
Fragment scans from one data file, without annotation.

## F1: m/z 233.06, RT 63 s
- vs [> 50 %]: 233.15 221.32 195.16 121.94 82.57 111.73 94.87

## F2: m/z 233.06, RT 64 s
- s [20–50 %]: 164.93 170.63 118.95 51.18 65.88 80.66 60.47 52.66 60.11 62.26
- vs [> 50 %]: 218.76 233.15

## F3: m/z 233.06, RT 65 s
- vs [> 50 %]: 136.93 54.85 221.32 125.42 78.63 107.23 54.26 151.21 78.61 68.70 64.90 197.82 50.82

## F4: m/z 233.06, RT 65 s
- s [20–50 %]: 62.37
- vs [> 50 %]: 218.76 233.15 164.92 218.74 136.93 214.02 66.60 91.32 77.52 143.84 80.24

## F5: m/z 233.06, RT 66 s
- s [20–50 %]: 218.77 218.74 177.48 169.59 136.93 208.28 151.50 123.26 64.60
- vs [> 50 %]: 233.15

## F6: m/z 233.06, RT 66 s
- vs [> 50 %]: 233.16 221.33 136.93 148.21 85.32 96.28 78.63 78.96 153.67

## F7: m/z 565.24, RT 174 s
- m [5–20 %]: 221.34 92.63 399.17 74.87 435.28 57.72 63.82 157.60
- s [20–50 %]: 391.27
- vs [> 50 %]: 59.01

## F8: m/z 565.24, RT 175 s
- m [5–20 %]: 304.29 270.05 77.56 64.00 97.80 131.53 171.04 70.76 84.55 136.57
- vs [> 50 %]: 529.26 215.13

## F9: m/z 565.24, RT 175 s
- vs [> 50 %]: 59.01 221.33 103.13

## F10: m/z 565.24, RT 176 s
- m [5–20 %]: 105.80 304.27 264.91 294.62 418.90 239.24 117.32 106.13
- vs [> 50 %]: 215.13 529.26

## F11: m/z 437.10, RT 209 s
- m [5–20 %]: 83.77 66.66 93.00 304.30 139.13 322.61 58.47
- s [20–50 %]: 215.85
- vs [> 50 %]: 215.88

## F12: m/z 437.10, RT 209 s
- vs [> 50 %]: 221.32 259.27 145.43 303.65 314.52 227.46 133.64 85.03 89.05 82.97

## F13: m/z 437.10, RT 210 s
- vs [> 50 %]: 221.33 116.76 186.70 207.66 103.86 85.75 251.60 97.12 86.07 72.39 61.24 139.44 51.27 67.24

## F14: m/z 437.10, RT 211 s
- vs [> 50 %]: 221.33 158.36 195.02 64.79 82.00 52.28 155.63 148.70 66.10 136.42 75.07 72.73

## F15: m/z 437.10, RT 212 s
- vs [> 50 %]: 221.34 363.44 163.25 76.80 342.75 107.34 72.56 52.03

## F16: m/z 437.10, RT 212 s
- m [5–20 %]: 107.51 307.31 123.28 407.49 50.76 91.87 65.96 92.54 67.17
- vs [> 50 %]: 215.88

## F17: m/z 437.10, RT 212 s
- vs [> 50 %]: 221.33 100.21 398.95 263.33 62.17 105.35 61.28

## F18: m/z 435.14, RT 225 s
- w [≤ 5 %]: 53.92 328.52 86.85 90.29
- m [5–20 %]: 357.19 216.02 176.10
- s [20–50 %]: 237.11
- vs [> 50 %]: 153.05

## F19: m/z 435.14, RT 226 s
- m [5–20 %]: 84.74 140.74 258.07 94.29 169.40
- s [20–50 %]: 304.29
- vs [> 50 %]: 215.89 153.05 237.11

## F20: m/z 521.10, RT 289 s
- vs [> 50 %]: 290.86 489.20 128.41 214.47 304.27 287.59 67.31 306.21 300.82

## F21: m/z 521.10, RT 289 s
- m [5–20 %]: 119.92 398.52 116.77 71.90 78.75 178.14 337.56 58.21 89.85 138.45 337.09
- s [20–50 %]: 215.35 304.28
- vs [> 50 %]: 215.33

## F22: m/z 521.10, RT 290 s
- vs [> 50 %]: 371.78 171.27 62.22 99.22 184.52 100.36 186.05 75.42 80.33 177.89 135.58 66.90 67.88

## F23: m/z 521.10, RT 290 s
- vs [> 50 %]: 206.82 63.44 403.33 475.02 107.05 106.84

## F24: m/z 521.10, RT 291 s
- m [5–20 %]: 304.28 259.62 237.77 307.77 98.36 178.22 169.06 246.14 79.59 150.15 135.19 66.22
- vs [> 50 %]: 215.34

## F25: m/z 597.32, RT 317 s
- m [5–20 %]: 50.20 180.47 481.36 134.20 78.24 99.44 77.99 96.27
- s [20–50 %]: 215.04
- vs [> 50 %]: 215.01

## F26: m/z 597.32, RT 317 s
- vs [> 50 %]: 221.34 282.83 255.18 188.01 303.65 374.36 63.54 422.39 266.33 295.32

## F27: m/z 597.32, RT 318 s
- m [5–20 %]: 215.05 304.27 349.76 126.13 214.99 312.95 73.46 91.39
- vs [> 50 %]: 215.02

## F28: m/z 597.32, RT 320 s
- s [20–50 %]: 110.67 257.21 56.53 67.46 151.42 59.26
- vs [> 50 %]: 221.34 76.14 492.74

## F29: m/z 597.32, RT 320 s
- m [5–20 %]: 304.28 395.09 276.21 116.27 63.32 73.31 82.98 56.99 79.61
- vs [> 50 %]: 215.03

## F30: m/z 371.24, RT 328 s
- m [5–20 %]: 167.42 66.43 119.29 135.04 158.97 70.97
- s [20–50 %]: 293.21 139.11 171.10 211.13 243.25
- vs [> 50 %]: 311.22 216.50 59.01

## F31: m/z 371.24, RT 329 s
- s [20–50 %]: 145.14 125.75
- vs [> 50 %]: 221.34 59.01 233.82 254.76 283.05 157.05 64.41 81.74 354.29 364.03 183.79 117.48
